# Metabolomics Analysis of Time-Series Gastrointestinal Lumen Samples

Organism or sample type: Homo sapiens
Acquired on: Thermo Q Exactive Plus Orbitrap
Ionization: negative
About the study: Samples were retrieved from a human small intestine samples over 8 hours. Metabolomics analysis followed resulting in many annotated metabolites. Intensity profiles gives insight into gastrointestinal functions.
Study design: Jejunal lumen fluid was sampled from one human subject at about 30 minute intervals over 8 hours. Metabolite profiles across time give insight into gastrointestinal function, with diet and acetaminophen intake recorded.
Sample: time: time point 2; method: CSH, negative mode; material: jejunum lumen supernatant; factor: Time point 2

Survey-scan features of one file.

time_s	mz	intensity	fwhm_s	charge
474	220.995	5.8e4	5	-
474	137.026	1.7e5	6	-
474	305.058	1.3e5	3	-
474	215.067	7.0e4	3	-
475	213.020	1.5e5	5	-
475	172.952	6.3e4	5	-
475	486.899	6.1e4	9	-
475	135.034	2.2e5	2	-
475	227.201	1.1e5	37	-
475	549.560	6.5e4	6	-
475	186.112	6.2e4	18	-
476	116.927	1.4e5	5	-
476	409.244	1.0e5	5	-
476	440.948	5.8e4	3	-
477	156.980	1.3e5	6	-
477	196.024	1.1e5	4	-
477	310.901	1.5e5	3	-
477	116.024	6.3e4	28	-
478	159.101	6.7e4	4	-
478	363.256	6.3e4	3	-
478	383.174	5.6e4	5	-
478	158.970	5.5e4	5	-
478	382.914	1.5e5	2	-
478	359.152	6.2e4	13	-
478	413.002	6.1e4	6	-
479	213.023	1.5e5	1	-
479	370.243	1.2e5	3	-
479	447.217	1.1e5	5	-
479	420.321	5.5e4	5	-
479	135.034	2.6e5	15	-
479	212.926	3.0e5	4	-
479	215.081	8.4e4	4	-
480	450.314	5.5e4	3	-
480	157.014	5.8e4	4	-
480	212.048	1.6e5	2	-
480	212.039	1.4e5	2	-
481	146.964	9.7e4	7	-
481	129.091	6.6e4	28	-
482	391.273	7.7e4	11	-
482	256.082	6.5e4	4	-
482	159.977	6.5e4	7	-
483	154.995	5.8e4	5	-
483	292.945	5.7e4	7	-
483	215.081	1.2e5	4	-
484	213.022	1.5e5	4	-
484	409.243	6.1e4	14	-
484	507.372	1.3e5	3	-
484	383.173	1.1e5	4	-
484	136.990	7.0e4	18	-
484	819.638	5.9e4	2	-
485	129.054	6.0e4	4	-
485	171.138	1.6e5	7	-
485	115.919	1.4e5	10	-
485	352.976	6.0e4	5	-
486	211.226	3.7e5	4	-
486	213.019	1.5e5	4	-
486	215.081	1.3e5	2	-
486	620.462	5.6e4	5	-
486	138.018	1.1e5	3	-
487	256.082	6.5e4	15	-
487	288.030	6.1e4	3	-
488	394.262	1.2e5	6	-
488	114.935	7.0e4	4	-
488	445.220	2.2e5	9	-
488	440.997	1.7e5	4	-
488	146.023	1.3e5	3	-
488	215.081	8.7e4	6	-
488	322.893	6.8e4	5	-
488	196.024	1.2e5	9	-
488	434.980	5.6e4	3	-
489	212.013	4.5e5	3	-
489	379.267	6.7e4	9	-
489	450.314	6.4e4	6	-
490	119.945	6.4e4	5	-
491	366.992	1.8e5	5	-
491	384.970	5.9e4	8	-
491	148.112	1.8e5	4	-
491	213.089	1.7e5	3	-
491	330.914	6.2e4	4	-
491	286.111	6.3e4	13	-
491	264.016	6.0e4	8	-
491	359.153	5.9e4	4	-
492	212.048	1.6e5	6	-
492	256.235	1.6e5	4	-
492	705.551	1.1e5	4	-
492	777.591	1.1e5	4	-
492	795.593	6.5e4	5	-
492	212.926	3.1e5	7	-
492	211.226	3.1e5	7	-
492	344.929	1.8e5	11	-
492	138.018	1.2e5	3	-
492	508.935	7.0e4	14	-
492	292.945	6.2e4	8	-
492	172.961	5.9e4	3	-
493	140.984	1.8e5	5	-
493	213.020	1.6e5	7	-
493	186.112	1.2e5	3	-
493	214.127	5.4e4	11	-
493	434.980	1.1e5	7	-
493	218.962	6.8e4	4	-
493	440.948	6.1e4	12	-
493	486.899	5.6e4	4	-
494	482.332	1.2e5	5	-
494	370.867	1.1e5	8	-
494	620.463	9.9e4	5	-
494	494.919	7.0e4	13	-
494	322.893	6.6e4	18	-
494	226.054	1.1e5	4	-
494	181.008	6.9e4	5	-
494	216.996	6.6e4	3	-
494	334.106	5.6e4	7	-
495	137.026	1.9e5	12	-
495	142.039	1.2e5	3	-
495	215.080	9.9e4	4	-
495	819.638	6.6e4	7	-
495	316.983	1.5e5	3	-
495	233.923	1.4e5	3	-
495	413.001	1.3e5	3	-
496	166.993	5.5e4	4	-
496	143.070	5.5e4	5	-
497	215.081	6.5e4	6	-
498	242.985	1.1e5	5	-
498	126.997	5.6e4	5	-
498	135.034	2.7e5	2	-
498	288.030	6.9e4	9	-
498	348.965	5.8e4	7	-
499	391.272	7.7e4	7	-
499	239.095	6.8e4	9	-
499	226.054	5.8e4	5	-
499	213.136	1.4e5	7	-
499	352.977	1.1e5	3	-
499	196.024	7.1e4	3	-
499	482.332	6.0e4	4	-
499	217.006	5.8e4	4	-
500	214.127	5.4e4	8	-
500	135.034	2.7e5	6	-
501	212.096	2.4e5	9	-
501	262.926	1.3e5	4	-
502	278.938	6.5e4	2	-
503	213.133	1.6e5	29	-
503	215.081	1.1e5	3	-
503	212.099	2.3e5	7	-
503	136.990	5.8e4	5	-
503	210.930	1.8e5	27	-
503	486.899	1.6e5	2	-
503	494.919	6.4e4	6	-
503	404.950	5.8e4	7	-
503	523.000	5.4e4	3	-
504	426.981	1.4e5	2	-
504	391.273	1.2e5	2	-
504	819.638	6.9e4	8	-
504	448.996	6.7e4	19	-
504	508.935	5.7e4	5	-
504	157.011	5.4e4	10	-
504	227.201	9.7e4	7	-
504	330.914	6.2e4	2	-
504	159.101	5.5e4	5	-
505	212.926	3.1e5	5	-
505	211.226	3.0e5	2	-
505	256.235	1.6e5	5	-
505	157.086	1.3e5	5	-
505	374.894	6.8e4	8	-
505	394.287	6.0e4	3	-
505	143.070	5.6e4	5	-
505	334.106	5.6e4	4	-
505	316.983	1.7e5	2	-
505	291.043	1.4e5	3	-
505	155.945	1.3e5	2	-
505	359.152	6.1e4	11	-
505	138.018	5.8e4	5	-
506	263.012	6.9e4	2	-
506	277.028	5.8e4	5	-
506	239.095	5.7e4	3	-
506	176.982	1.4e5	3	-
506	483.327	1.2e5	3	-
506	286.111	7.1e4	10	-
506	370.868	6.9e4	15	-
506	440.947	6.8e4	4	-
506	119.024	5.9e4	6	-
506	160.972	5.4e4	4	-
507	173.956	2.6e5	6	-
507	242.984	5.9e4	7	-
507	212.096	2.0e5	5	-
507	136.990	7.4e4	34	-
507	577.413	6.2e4	12	-
507	358.945	1.8e5	4	-
507	262.926	7.1e4	9	-
508	135.034	2.6e5	7	-
508	455.012	1.6e5	6	-
508	216.996	6.8e4	7	-
508	181.008	6.1e4	11	-
508	332.994	5.6e4	4	-
508	256.082	6.9e4	7	-
508	482.332	5.6e4	5	-
508	140.984	2.0e5	5	-
508	418.912	1.3e5	5	-
508	269.248	6.3e4	13	-
508	270.974	6.0e4	5	-
509	450.313	6.1e4	17	-
509	157.014	5.5e4	2	-
